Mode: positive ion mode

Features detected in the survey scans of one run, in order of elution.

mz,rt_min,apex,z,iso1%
243.210,10.58,2.2e1,-,-
117.959,10.58,1.4e1,-,-
111.980,10.59,1.4e1,-,-
515.306,10.60,4.1e1,-,-
157.082,10.61,1.5e1,-,-
358.149,10.62,1.6e1,-,-
660.358,10.62,1.3e1,-,-
728.280,10.63,1.7e1,-,-
130.966,10.64,3.8e1,-,-
704.302,10.64,3.6e1,-,-
367.138,10.65,7.9e1,-,-
335.253,10.65,7.1e1,1,36
705.322,10.65,6.3e1,2,55
497.304,10.65,4.6e1,-,-
515.316,10.65,4.1e1,-,-
367.649,10.65,2.9e1,-,-
677.357,10.65,2.8e1,-,-
100.008,10.65,1.3e1,-,-
478.273,10.66,1.8e1,-,-
516.298,10.66,1.6e1,-,-
568.228,10.66,1.4e1,-,-
659.356,10.66,3.7e1,-,-
115.963,10.67,2.4e1,-,-
182.977,10.67,1.6e1,-,-
139.985,10.69,3.2e1,-,-
186.957,10.70,4.2e1,-,-
112.515,10.71,2.1e1,-,-
111.517,10.72,2.4e1,-,-
241.887,10.73,2.8e1,-,-
111.980,10.73,2.2e1,-,-
452.225,10.73,2.2e1,-,-
112.960,10.75,1.5e1,-,-
145.925,10.76,1.5e1,-,-
540.296,10.77,5.2e1,-,-
128.949,10.77,4.9e1,-,-
184.983,10.77,2.4e1,-,-
574.246,10.77,1.4e1,-,-
143.958,10.78,2.8e1,-,-
169.974,10.79,1.3e1,-,-
492.271,10.80,5.2e1,-,-
165.985,10.80,1.5e1,-,-
128.952,10.82,3.9e1,-,-
154.990,10.82,1.2e1,-,-
521.259,10.84,2.8e1,-,-
115.967,10.84,1.9e1,-,-
100.012,10.84,1.4e1,-,-
182.981,10.86,2.3e1,-,-
112.956,10.86,1.6e1,-,-
518.324,10.89,2.8e1,-,-
113.013,10.91,1.6e1,-,-
111.979,10.92,1.8e1,-,-
138.972,10.95,1.5e1,-,-
100.007,10.95,1.3e1,-,-
186.953,10.96,5.0e1,-,-
617.252,10.97,1.7e1,-,-
141.960,10.98,6.0e1,-,-
113.962,10.98,5.0e1,-,-
577.273,10.99,6.3e1,-,-
130.965,10.99,2.9e1,-,-
101.069,11.00,1.3e1,-,-
241.887,11.01,2.7e1,-,-
595.273,11.01,2.2e1,-,-
111.520,11.04,2.9e1,-,-
112.958,11.07,1.8e1,-,-
128.949,11.08,4.4e1,-,-
430.888,11.08,1.5e1,-,-
143.960,11.11,3.0e1,-,-
114.968,11.14,1.4e1,-,-
157.995,11.15,1.4e1,-,-
505.247,11.15,4.2e1,-,-
184.980,11.15,2.6e1,-,-
527.230,11.16,5.3e1,1,35
101.066,11.16,1.5e1,-,-
487.232,11.17,3.1e1,-,-
141.958,11.18,5.1e1,-,-
241.879,11.18,2.1e1,-,-
141.963,11.19,5.5e1,-,-
558.169,11.20,2.1e1,-,-
1309.347,11.21,1.5e1,-,-
143.958,11.22,3.1e1,-,-
982.288,11.22,1.4e1,-,-
186.955,11.23,4.4e1,-,-
130.965,11.24,2.9e1,-,-
1018.786,11.25,3.4e1,-,-
291.193,11.25,3.4e1,-,-
1352.731,11.25,3.0e1,-,-
115.964,11.26,3.2e1,-,-
337.274,11.26,2.0e1,-,-
601.259,11.26,1.8e1,-,-
158.000,11.26,1.4e1,-,-
1015.553,11.27,2.0e1,-,-
157.083,11.27,1.4e1,-,-
1029.281,11.27,1.3e1,-,-
619.244,11.27,1.2e1,-,-
1019.290,11.28,2.7e1,-,-
1353.408,11.28,2.5e1,-,-
1019.783,11.28,1.2e1,-,-
1358.043,11.29,2.4e1,-,-
112.957,11.29,1.8e1,-,-
1015.021,11.30,4.6e1,-,-
1357.702,11.30,2.4e1,-,-
580.284,11.30,1.8e1,-,-
1352.386,11.31,3.8e1,3,136
1360.028,11.31,2.0e1,-,-
1022.787,11.31,1.8e1,-,-
1032.260,11.31,1.5e1,-,-
1014.788,11.31,5.1e1,-,-
1014.534,11.31,4.5e1,1,43
1015.279,11.31,3.1e1,-,-
1028.249,11.32,2.1e1,-,-
140.993,11.32,2.0e1,-,-
243.882,11.32,1.4e1,-,-
1033.007,11.32,1.3e1,-,-
579.282,11.33,7.8e1,-,-
1353.372,11.33,3.1e1,-,-
601.250,11.33,2.0e1,-,-
579.271,11.34,7.3e1,-,-
139.986,11.34,3.9e1,-,-
542.312,11.34,3.8e1,-,-
633.188,11.34,1.8e1,-,-
632.186,11.35,1.9e1,-,-
158.000,11.37,1.2e1,-,-
522.279,11.38,6.6e1,-,-
128.949,11.38,4.3e1,-,-
241.883,11.38,2.6e1,-,-
141.962,11.39,6.5e1,-,-
497.304,11.40,4.0e1,-,-
538.293,11.40,3.5e1,-,-
354.274,11.41,2.6e1,-,-
523.278,11.41,2.3e1,-,-
130.961,11.41,1.8e1,-,-
558.157,11.44,5.8e1,-,-
470.225,11.44,5.3e1,-,-
701.359,11.44,3.5e1,-,-
241.189,11.44,2.1e1,-,-
559.165,11.45,5.6e1,-,-
100.009,11.46,1.5e1,-,-
157.078,11.46,1.2e1,-,-
334.242,11.47,5.4e1,-,-
982.530,11.47,3.9e1,-,-
1063.398,11.47,1.8e1,-,-
1010.503,11.48,2.2e1,-,-
1009.486,11.48,5.4e1,-,-
259.201,11.48,4.3e1,-,-
143.957,11.48,2.7e1,-,-
247.059,11.48,1.4e1,-,-
561.172,11.49,5.7e1,-,-
259.206,11.49,5.6e1,-,-
115.964,11.49,2.6e1,-,-
506.257,11.49,2.6e1,-,-
1024.577,11.50,3.2e1,-,-
403.136,11.50,1.8e1,-,-
982.517,11.51,6.6e1,-,-
471.132,11.51,3.1e1,-,-
507.265,11.52,3.7e1,-,-
508.261,11.52,1.6e1,-,-
540.223,11.52,1.3e1,-,-
500.265,11.53,4.8e1,-,-
460.273,11.53,4.7e1,-,-
287.622,11.53,2.7e1,-,-
101.068,11.53,1.5e1,-,-
563.201,11.54,2.0e1,-,-
111.975,11.55,1.8e1,-,-
617.225,11.56,1.5e1,-,-
1051.607,11.57,3.2e1,-,-
287.126,11.57,2.4e1,-,-
240.097,11.57,1.7e1,-,-
471.224,11.58,2.8e1,-,-
278.618,11.58,1.3e1,-,-
287.626,11.59,3.7e1,-,-
288.623,11.59,3.2e1,-,-
548.294,11.59,2.6e1,-,-
549.280,11.59,1.9e1,-,-
288.122,11.59,1.4e1,-,-
619.253,11.59,4.6e1,-,-
633.193,11.59,4.2e1,-,-
601.262,11.59,3.8e1,-,-
186.959,11.60,3.2e1,-,-
632.199,11.60,3.2e1,-,-
571.236,11.60,3.1e1,-,-
636.208,11.60,1.8e1,-,-
602.250,11.60,1.7e1,-,-
601.254,11.61,4.2e1,-,-
571.226,11.61,3.2e1,-,-
111.979,11.61,2.5e1,-,-
637.194,11.63,2.5e1,-,-
111.515,11.64,3.2e1,-,-
569.230,11.64,4.8e1,-,-
158.959,11.65,7.1e1,-,-
497.305,11.65,5.8e1,-,-
543.267,11.65,4.4e1,2,57
533.347,11.65,4.2e1,-,-
1051.616,11.65,3.7e1,-,-
571.226,11.65,3.2e1,1,47
617.237,11.65,2.1e1,-,-
140.992,11.65,2.1e1,-,-
573.241,11.65,2.0e1,-,-
568.225,11.66,6.6e1,-,-
355.282,11.66,2.1e1,-,-
553.271,11.66,1.7e1,-,-
286.116,11.67,2.4e1,-,-
544.257,11.67,2.3e1,-,-
309.205,11.68,1.4e1,-,-
171.991,11.70,1.2e1,-,-
337.275,11.71,3.3e1,-,-
130.964,11.71,2.9e1,-,-
597.305,11.72,2.5e1,1,33
137.965,11.72,1.7e1,-,-
141.962,11.73,5.9e1,-,-
279.230,11.75,6.0e1,-,-
113.961,11.75,5.0e1,-,-
128.950,11.75,2.9e1,-,-
139.984,11.75,3.8e1,-,-
184.983,11.75,3.1e1,-,-
111.518,11.75,2.8e1,-,-
130.969,11.75,2.0e1,-,-
113.013,11.77,2.1e1,-,-
1102.808,11.79,2.9e1,-,-
184.979,11.80,3.4e1,-,-
112.515,11.80,1.7e1,-,-
115.961,11.81,2.8e1,-,-
1103.304,11.82,3.3e1,1,71
544.257,11.82,1.2e1,-,-
1103.047,11.83,4.1e1,1,105
1469.701,11.83,1.7e1,-,-
111.980,11.83,1.5e1,-,-
158.961,11.84,7.2e1,-,-
1115.043,11.84,2.4e1,-,-
1117.022,11.84,2.3e1,-,-
1117.544,11.84,1.9e1,-,-
1114.279,11.84,1.5e1,-,-
463.193,11.86,1.2e1,-,-
454.284,11.86,3.3e1,-,-
100.011,11.86,1.8e1,-,-
145.953,11.86,1.6e1,-,-
141.962,11.87,5.6e1,-,-
117.960,11.87,1.2e1,-,-
139.986,11.88,5.1e1,-,-
111.520,11.88,3.0e1,-,-
101.066,11.88,1.6e1,-,-
143.956,11.89,3.6e1,-,-
336.257,11.89,3.3e1,-,-
113.960,11.90,4.2e1,-,-
471.241,11.92,6.1e1,-,-
159.964,11.92,1.3e1,-,-
507.264,11.92,7.5e1,-,-
141.959,11.92,5.0e1,-,-
154.988,11.92,1.8e1,-,-
115.964,11.93,3.2e1,-,-
465.259,11.93,1.2e1,-,-
563.188,11.94,2.2e1,-,-
130.961,11.94,1.3e1,-,-
113.963,11.97,4.5e1,-,-
140.995,11.97,2.3e1,-,-
415.294,11.99,2.1e1,-,-
484.377,12.01,6.3e1,-,-
186.959,12.01,4.4e1,-,-
241.881,12.02,2.7e1,-,-
140.951,12.02,2.2e1,-,-
184.983,12.03,4.1e1,-,-
572.428,12.03,2.2e1,-,-
112.514,12.03,2.2e1,-,-
113.014,12.03,2.0e1,-,-
143.957,12.03,4.3e1,-,-
140.991,12.03,2.4e1,-,-
542.408,12.03,1.2e1,-,-
528.406,12.04,4.6e1,1,38
533.350,12.04,3.7e1,-,-
269.203,12.04,3.0e1,-,-
468.364,12.04,1.6e1,-,-
533.360,12.06,4.1e1,1,40
380.329,12.06,3.8e1,-,-
677.361,12.06,1.9e1,-,-
137.964,12.06,1.3e1,-,-
291.253,12.07,4.1e1,-,-
130.964,12.07,1.8e1,-,-
484.379,12.08,6.9e1,-,-
111.975,12.08,1.4e1,-,-
489.334,12.08,7.2e1,1,30
423.329,12.08,4.4e1,-,-
459.318,12.08,3.1e1,-,-
111.520,12.08,2.6e1,-,-
677.374,12.08,2.0e1,-,-
396.331,12.09,6.4e1,-,-
336.291,12.09,2.9e1,-,-
241.879,12.09,2.0e1,-,-
380.323,12.10,6.1e1,-,-
366.319,12.10,5.1e1,-,-
410.343,12.11,3.8e1,-,-
243.886,12.11,1.8e1,-,-
337.273,12.12,1.4e1,-,-
140.953,12.12,1.4e1,-,-
327.249,12.14,3.8e1,-,-
241.884,12.14,2.4e1,-,-
112.517,12.14,2.2e1,-,-
223.990,12.15,1.6e1,-,-
141.963,12.16,5.2e1,-,-
154.967,12.16,1.6e1,-,-
476.262,12.16,1.5e1,-,-
580.280,12.17,3.6e1,-,-
371.275,12.18,5.2e1,-,-
597.297,12.19,4.6e1,-,-
277.177,12.19,3.2e1,-,-
115.964,12.19,3.1e1,-,-
110.017,12.19,3.0e1,-,-
518.309,12.22,4.3e1,-,-
153.958,12.22,1.7e1,-,-
371.269,12.23,5.1e1,1,36
101.504,12.23,1.5e1,-,-
128.949,12.24,3.0e1,-,-
157.080,12.25,2.0e1,-,-
493.305,12.25,1.9e1,-,-
139.986,12.26,5.5e1,-,-
327.250,12.26,3.1e1,-,-
335.252,12.26,1.7e1,-,-
142.986,12.26,1.4e1,-,-
100.011,12.26,1.2e1,-,-
137.965,12.27,1.2e1,-,-
186.967,12.28,3.3e1,-,-
523.351,12.28,2.8e1,-,-
283.224,12.28,1.4e1,-,-
154.970,12.30,2.1e1,-,-
182.964,12.30,3.5e1,-,-
112.512,12.30,1.9e1,-,-
327.245,12.31,2.5e1,-,-
117.958,12.31,1.6e1,-,-
243.886,12.33,2.0e1,-,-
335.265,12.33,1.6e1,-,-
335.259,12.35,2.5e1,-,-
130.965,12.35,1.5e1,-,-
137.960,12.35,1.3e1,-,-
100.008,12.35,1.6e1,-,-
157.080,12.37,2.0e1,-,-
111.980,12.38,1.2e1,-,-
223.982,12.39,1.6e1,-,-
139.988,12.40,5.7e1,-,-
184.980,12.40,3.8e1,-,-
113.014,12.40,2.7e1,-,-
165.982,12.41,1.6e1,-,-
186.961,12.41,3.6e1,-,-
130.968,12.41,1.8e1,-,-
157.085,12.42,1.4e1,-,-
141.959,12.43,5.7e1,-,-
113.960,12.46,3.4e1,-,-
115.962,12.46,2.6e1,-,-
145.948,12.46,2.6e1,-,-
154.989,12.47,1.6e1,-,-
128.947,12.48,2.1e1,-,-
186.964,12.51,4.3e1,-,-
130.963,12.51,1.4e1,-,-
117.956,12.51,1.4e1,-,-
480.303,12.52,6.2e1,-,-
141.956,12.52,4.3e1,-,-
128.952,12.52,2.3e1,-,-
480.297,12.52,5.4e1,-,-
182.963,12.52,4.1e1,-,-
539.319,12.53,2.9e1,-,-
517.357,12.53,2.0e1,-,-
544.332,12.54,1.9e1,-,-
473.335,12.55,1.8e1,-,-
142.988,12.55,1.7e1,-,-
112.516,12.57,2.0e1,-,-
100.011,12.57,1.3e1,-,-
243.885,12.59,2.1e1,-,-
149.021,12.60,5.1e1,-,-
165.982,12.60,2.3e1,-,-
429.306,12.60,1.5e1,-,-
473.341,12.61,3.4e1,-,-
301.135,12.62,6.3e1,-,-
141.961,12.62,4.5e1,-,-
101.507,12.62,1.2e1,-,-
128.950,12.63,2.0e1,-,-
140.952,12.64,1.8e1,-,-
112.514,12.65,2.3e1,-,-
100.008,12.66,1.4e1,-,-
143.959,12.67,5.2e1,-,-
140.993,12.67,3.1e1,-,-
223.986,12.67,2.4e1,-,-
101.067,12.67,1.9e1,-,-
110.017,12.68,3.5e1,-,-
113.015,12.70,2.5e1,-,-
157.998,12.70,1.3e1,-,-
473.342,12.71,3.8e1,1,27
241.882,12.71,2.9e1,-,-
115.962,12.73,2.8e1,-,-
245.877,12.74,1.6e1,-,-
182.960,12.74,3.9e1,-,-
145.952,12.74,2.4e1,-,-
184.983,12.75,4.4e1,-,-
113.011,12.76,2.5e1,-,-
126.966,12.76,1.7e1,-,-
117.957,12.79,1.3e1,-,-
125.962,12.79,1.3e1,-,-
113.962,12.80,3.8e1,-,-
157.080,12.80,1.6e1,-,-
430.324,12.80,1.4e1,-,-
141.953,12.81,4.1e1,-,-
473.330,12.81,3.4e1,-,-
337.267,12.81,2.6e1,-,-
157.084,12.81,1.6e1,-,-
